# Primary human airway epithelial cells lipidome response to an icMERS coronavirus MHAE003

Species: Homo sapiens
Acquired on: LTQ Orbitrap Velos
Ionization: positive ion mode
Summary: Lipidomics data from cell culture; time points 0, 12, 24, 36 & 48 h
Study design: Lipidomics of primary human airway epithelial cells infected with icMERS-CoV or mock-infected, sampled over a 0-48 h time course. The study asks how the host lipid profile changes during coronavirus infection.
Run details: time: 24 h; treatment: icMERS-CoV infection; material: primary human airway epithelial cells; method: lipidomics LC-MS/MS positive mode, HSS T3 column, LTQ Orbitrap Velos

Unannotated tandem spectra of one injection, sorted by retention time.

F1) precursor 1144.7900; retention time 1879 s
mz: 271.257 287.208 315.332 359.314 381.455 403.334 469.392 485.553 487.405 531.493 553.656 557.648 575.460 619.553 661.548 839.792 901.813 945.908 1126.607 1127.987
height: 13 6 7 31 5 7 4 4 9 10 5 5 6 8 5 5 18 4 13 100

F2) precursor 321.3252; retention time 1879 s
mz: 109.145 121.141 137.151 149.192 151.125 163.171 167.133 177.145 181.040 191.161 195.203 205.212 221.220 222.139 223.237 233.175 237.195 247.282 251.257 261.209 263.249 264.257 277.249 279.200 285.322 293.296 303.266 304.220
height: 6 7 6 6 6 7 9 11 7 5 15 6 6 8 7 7 21 12 7 7 7 5 8 5 12 8 100 12

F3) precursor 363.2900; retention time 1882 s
mz: 123.160 149.026 179.159 193.190 195.205 205.185 209.231 219.240 221.283 223.162 247.068 251.196 253.188 265.322 279.309 287.284 293.345 303.231 305.354 307.154 317.376 321.286 327.320 331.319 345.313 346.420
height: 5 14 5 5 8 4 4 4 7 7 43 9 4 15 7 5 8 9 13 16 11 9 10 4 100 8

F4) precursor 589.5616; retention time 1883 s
mz: 227.263 311.350 385.466 427.270 435.386 447.769 477.432 501.459 502.601 503.257 504.127 505.289 513.521 515.275 516.307 525.598 529.341 530.422 531.484 533.367 545.246 549.480 553.577 554.519 571.518 572.561
height: 11 16 5 5 5 6 25 13 38 6 5 9 6 7 4 5 23 6 9 6 7 5 10 13 100 27

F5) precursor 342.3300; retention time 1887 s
mz: 97.101 118.086 182.189 282.314 300.325 312.327 324.325
height: 4 5 7 36 100 6 47

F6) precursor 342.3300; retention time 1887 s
mz: 255.260 282.326 300.362 301.228 314.319 324.365 325.323
height: 11 21 62 4 9 100 15

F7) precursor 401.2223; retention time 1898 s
mz: 311.316 345.205 346.240 365.417 383.408 384.352
height: 4 100 7 6 94 6

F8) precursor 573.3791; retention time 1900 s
mz: 270.285 287.340 385.072 419.479 453.405 458.294 461.414 472.961 474.373 475.401 487.723 488.385 497.658 510.147 512.339 513.415 514.361 515.362 516.428 517.480 527.727 529.414 536.898 537.524 538.554 554.523 555.465 556.468
height: 6 8 7 11 7 9 48 9 19 13 6 7 12 11 9 19 12 28 13 17 6 12 7 15 9 30 100 34

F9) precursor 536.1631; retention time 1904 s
mz: 149.044 167.055 221.083 223.063 239.094 281.050 299.061 341.017 344.975 359.027 415.035
height: 47 19 9 10 6 48 100 6 21 17 41

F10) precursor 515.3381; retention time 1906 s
mz: 347.140 403.202 441.254 459.265
height: 5 16 37 100

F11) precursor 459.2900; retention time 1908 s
mz: 347.141 402.226 403.230 441.253
height: 4 27 100 7

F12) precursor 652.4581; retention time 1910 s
mz: 194.971 196.100 547.426 565.405 634.495 635.565
height: 11 100 13 12 8 11

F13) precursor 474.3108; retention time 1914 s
mz: 325.349 362.263 417.431 418.307 419.009 456.537 457.431
height: 10 10 6 100 5 5 59

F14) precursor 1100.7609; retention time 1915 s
mz: 227.122 271.162 359.273 857.673 1083.138 1083.891
height: 100 7 11 5 5 25

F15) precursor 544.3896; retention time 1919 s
mz: 227.283 312.222 384.332 399.179 431.363 432.424 440.541 443.751 456.078 457.391 459.154 460.247 470.514 474.419 481.220 484.374 485.337 486.429 487.330 488.437 498.542 501.265 502.220 507.837 509.214 525.596 526.491 527.303
height: 27 6 6 6 7 19 6 7 7 100 16 11 6 6 12 14 17 20 14 36 7 13 14 7 40 41 83 87

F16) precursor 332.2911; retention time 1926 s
mz: 153.138 177.168 191.245 192.116 194.127 204.096 205.144 206.140 217.206 219.235 220.190 234.232 246.255 247.104 248.161 249.216 255.217 259.303 268.810 272.218 274.298 276.189 290.195 296.228 297.173 304.171 314.272 315.214
height: 5 5 8 6 5 5 5 8 5 11 6 8 5 19 18 6 7 5 8 7 5 6 35 5 10 7 100 54

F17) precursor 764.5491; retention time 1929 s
mz: 199.191 227.164 227.792 459.406 746.656 747.653
height: 74 100 10 6 13 61

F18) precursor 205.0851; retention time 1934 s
mz: 121.141 134.089 145.125 147.023 148.039 149.141 164.106 177.186 187.211 188.204
height: 21 7 9 16 26 100 9 4 46 28

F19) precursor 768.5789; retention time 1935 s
mz: 199.142 227.197 709.606 750.554 751.680
height: 65 100 5 4 9

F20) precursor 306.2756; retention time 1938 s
mz: 96.119 111.080 123.075 124.052 138.114 151.193 165.048 166.161 169.112 170.078 181.082 192.021 192.835 206.218 207.139 221.215 222.186 232.249 236.290 246.096 247.939 249.276 250.193 260.279 263.090 264.122 288.224 289.188
height: 9 7 26 9 14 17 14 10 19 8 9 15 13 22 7 21 17 10 19 14 28 30 8 9 24 12 100 30

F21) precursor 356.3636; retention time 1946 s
mz: 103.075 226.252 286.007 295.298 296.330 297.334 310.313 310.345 338.340 339.345
height: 7 6 4 25 7 9 5 15 100 6

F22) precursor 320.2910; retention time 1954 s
mz: 81.058 86.100 95.048 123.155 124.133 140.161 149.110 151.171 152.161 176.801 197.175 215.272 218.261 222.277 231.147 234.901 237.252 245.257 250.204 260.116 261.245 262.323 263.263 277.223 285.177 288.263 302.209 303.272
height: 8 9 12 23 17 9 14 21 16 8 9 7 8 13 10 18 9 17 17 30 19 7 12 9 8 8 100 43

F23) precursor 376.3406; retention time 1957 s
mz: 137.146 151.136 168.980 223.239 234.826 255.288 278.229 292.102 293.300 313.296 316.166 318.240 332.408 333.308 341.210 358.324 359.375
height: 6 7 6 4 4 4 4 6 5 9 10 11 5 5 5 100 80

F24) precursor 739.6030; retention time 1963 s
mz: 349.287 399.453 407.196 430.446 455.377 467.462 475.682 565.657 598.699 607.549 608.986 641.697 653.881 654.757 665.698 666.552 672.977 679.740 680.591 681.523 685.737 696.701 701.630 703.626 704.377 721.597 722.491 728.455
height: 8 51 8 9 44 8 9 9 9 9 20 33 12 15 27 9 8 26 19 24 11 10 13 87 13 100 51 16

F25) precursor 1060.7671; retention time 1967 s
mz: 227.181 255.286 271.290 359.316 1043.733
height: 100 6 9 10 17

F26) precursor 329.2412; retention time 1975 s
mz: 134.936 161.128 177.056 183.116 187.061 189.213 203.195 217.004 219.177 245.224 251.046 253.040 255.148 259.312 265.259 268.317 269.135 271.183 273.186 281.219 294.257 297.147 298.310 299.374 301.343 311.220 312.293 329.246
height: 5 4 5 5 5 6 17 9 6 12 7 20 16 6 4 11 8 6 11 4 4 4 68 51 6 89 19 100

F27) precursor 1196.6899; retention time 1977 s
mz: 512.817 531.133 541.350 560.703 664.535 693.557 695.352 772.172 875.575 897.932 911.809 912.484 913.206 955.013 983.687 1078.733 1097.588 1098.463 1109.861 1112.035 1120.965 1137.136 1139.147 1160.811 1166.245 1169.872 1179.871 1182.960
height: 32 48 37 36 22 21 67 44 52 26 22 55 57 48 31 28 33 23 100 26 21 49 46 49 37 21 82 54

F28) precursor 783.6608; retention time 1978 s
mz: 118.109 146.981 154.831 167.178 184.073 185.076 198.789 260.854 416.212 434.269 470.290 578.517 593.283 594.287 600.497 613.149 653.357 692.049 724.496 744.559 772.716
height: 6 88 5 5 100 16 6 6 7 6 17 32 12 23 34 6 10 6 10 7 6

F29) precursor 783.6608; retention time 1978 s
mz: 184.103 499.262 599.438 600.600 652.567 653.477 723.595 724.675 725.598 765.652 766.512
height: 9 4 5 14 8 10 14 100 14 26 9

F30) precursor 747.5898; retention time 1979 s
mz: 184.073 185.076 406.298 407.294 463.217 465.233 481.328 747.589
height: 12 1 1 2 2 1 2 100

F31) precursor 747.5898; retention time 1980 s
mz: 184.100 406.380 407.362 408.393 463.339 481.483 606.648 629.640 649.706 689.689 715.591 729.592 730.706
height: 33 19 100 12 94 31 47 16 22 9 9 76 23

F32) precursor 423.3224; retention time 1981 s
mz: 113.022 127.086 319.342 349.282 363.309 365.289 367.226 375.383 377.441 379.337 382.221 387.427 391.441 405.404 406.337
height: 6 10 18 5 10 7 10 8 5 4 97 7 10 100 7

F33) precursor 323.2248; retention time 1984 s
mz: 97.122 109.105 111.115 123.122 137.062 151.189 153.122 165.159 179.221 193.150 197.211 211.258 225.227 235.204 239.243 247.280 263.173 265.207 267.270 287.347 304.268 305.332 306.345
height: 8 8 8 7 12 5 5 7 7 4 7 5 4 6 11 5 4 6 6 17 6 100 6

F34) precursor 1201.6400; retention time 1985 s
mz: 1200.860 1201.819
height: 90 100

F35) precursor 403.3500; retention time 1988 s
mz: 175.149 176.142 356.402 366.398 367.376 384.384 385.368
height: 4 4 6 60 12 100 22

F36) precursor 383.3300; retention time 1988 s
mz: 175.175 257.223 271.184 295.242 323.244 324.286 327.262 341.332 354.409 355.413 365.331 366.333
height: 4 6 5 4 78 11 5 6 54 48 100 6

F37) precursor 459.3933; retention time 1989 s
mz: 91.054 134.001 137.045 175.028 212.236 213.240 366.408 367.411
height: 25 6 7 13 58 7 100 27

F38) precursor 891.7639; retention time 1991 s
mz: 323.305 491.324 607.558 608.547 706.725 707.898 771.638 804.663 805.758 830.755 832.764 847.697 855.926 856.731 857.985 873.673 874.646
height: 4 16 100 4 5 4 4 32 6 5 4 5 6 6 8 42 18

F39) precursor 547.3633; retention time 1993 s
mz: 404.674 434.381 459.543 487.388 489.420 490.283 491.403 503.473 510.485 511.483 512.393 514.481 515.493 528.650 529.471 530.448 538.435
height: 5 8 6 17 16 5 6 6 4 10 5 14 35 22 100 35 8

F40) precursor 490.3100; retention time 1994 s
mz: 321.124 322.127 377.187 378.190 433.247 434.252 490.314
height: 5 8 37 100 9 58 13

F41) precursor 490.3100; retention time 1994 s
mz: 378.220 433.273 434.304 472.487 473.377
height: 8 24 100 6 31

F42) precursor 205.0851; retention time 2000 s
mz: 105.100 135.131 143.178 149.069 149.965 161.941 163.047 187.108 188.135
height: 6 23 7 74 6 8 100 34 22

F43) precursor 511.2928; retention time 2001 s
mz: 229.174 275.112 371.234 451.281 453.431 455.374 465.466 466.699 479.411 481.335 492.544 493.464 494.497 503.028
height: 16 93 8 11 13 4 8 8 4 100 14 52 17 6

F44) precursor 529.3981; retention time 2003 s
mz: 267.139 410.864 417.400 418.235 431.415 441.496 446.207 458.540 469.383 471.279 472.324 473.478 493.599 501.534 511.563 512.500
height: 4 5 10 5 6 5 6 6 9 12 5 100 5 5 49 24

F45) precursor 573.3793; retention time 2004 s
mz: 287.213 334.954 417.487 457.363 461.374 473.519 474.434 475.300 485.294 488.321 498.054 499.339 512.492 513.424 514.414 515.377 517.331 522.194 529.330 530.357 535.276 536.433 537.388 554.506 555.474 556.430 558.459 564.986
height: 7 6 7 13 7 6 6 6 10 8 8 6 6 11 10 22 10 8 15 11 6 8 14 30 100 30 8 8

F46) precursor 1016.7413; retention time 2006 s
mz: 227.190 271.262 359.331 999.796
height: 100 7 9 11

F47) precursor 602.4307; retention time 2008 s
mz: 515.389 517.274 542.503 544.530 546.470 583.603 584.617 585.507
height: 100 4 4 4 4 7 20 21

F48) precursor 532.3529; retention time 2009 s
mz: 137.170 235.223 371.311 390.458 408.387 419.371 420.412 431.661 447.340 448.273 455.358 468.689 470.034 470.812 471.792 472.579 473.669 474.473 475.553 476.389 486.592 488.513 489.402 490.545 496.511 497.439 514.526 515.437
height: 6 10 8 8 7 12 15 7 33 6 7 7 7 8 9 33 18 18 31 70 15 5 32 5 11 22 100 85

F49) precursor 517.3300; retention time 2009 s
mz: 227.200 348.143 349.146 403.202 404.205 405.208 460.268 461.271 517.334
height: 15 7 6 9 55 96 27 100 28

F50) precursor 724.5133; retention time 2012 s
mz: 199.147 210.169 227.215 625.680 626.668 706.573 707.596
height: 22 100 32 8 6 7 5

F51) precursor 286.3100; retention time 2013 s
mz: 177.111 226.201 244.255 268.279 269.247
height: 6 6 7 100 35
